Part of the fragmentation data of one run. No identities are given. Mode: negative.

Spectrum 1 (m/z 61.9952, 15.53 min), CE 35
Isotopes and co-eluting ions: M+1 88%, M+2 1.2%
data = {61.987: 100, 61.995: 20}

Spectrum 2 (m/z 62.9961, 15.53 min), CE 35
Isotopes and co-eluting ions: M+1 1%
data = {62.996: 100}

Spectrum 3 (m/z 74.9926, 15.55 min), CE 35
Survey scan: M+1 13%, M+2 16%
data = {74.993: 100, 59.966: 1, 60.973: 1}

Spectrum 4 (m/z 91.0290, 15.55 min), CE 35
data = {91.029: 100, 50.002: 43, 74.990: 37, 64.018: 6, 59.966: 4, 64.006: 2, 59.013: 2, 82.982: 1, 54.019: 1, 51.931: 1}

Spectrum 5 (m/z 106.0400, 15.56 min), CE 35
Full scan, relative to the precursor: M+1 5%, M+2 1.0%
data = {106.040: 100, 65.013: 18, 64.018: 13, 79.029: 1}

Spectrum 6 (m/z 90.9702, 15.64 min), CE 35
data = {90.970: 100, 50.002: 55, 74.990: 35, 64.018: 7, 59.966: 4, 65.013: 2, 65.897: 2, 52.923: 2, 81.022: 2}

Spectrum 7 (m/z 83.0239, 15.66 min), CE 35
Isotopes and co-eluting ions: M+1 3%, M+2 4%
data = {83.024: 100, 65.013: 2, 68.000: 2, 65.998: 1, 63.975: 1}

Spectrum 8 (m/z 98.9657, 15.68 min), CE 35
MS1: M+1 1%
data = {98.963: 100, 81.952: 40, 86.919: 25}

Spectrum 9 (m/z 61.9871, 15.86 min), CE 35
data = {61.987: 100, 61.995: 19}

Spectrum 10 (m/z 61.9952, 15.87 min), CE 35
data = {61.987: 100, 61.995: 20, 61.961: 1}

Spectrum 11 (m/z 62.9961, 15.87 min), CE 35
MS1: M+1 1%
data = {62.996: 100}

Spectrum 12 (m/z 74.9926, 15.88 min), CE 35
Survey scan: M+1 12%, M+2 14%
data = {74.993: 100, 59.966: 1}

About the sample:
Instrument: Q Exactive
Method: data-dependent acquisition, negative mode, collision energy 35
Run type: pooled QC
Sample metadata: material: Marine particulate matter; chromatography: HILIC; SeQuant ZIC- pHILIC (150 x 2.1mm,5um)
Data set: Homarine catabolism: Isotope-tracing metabolomics experiments for cruise TN397
Repository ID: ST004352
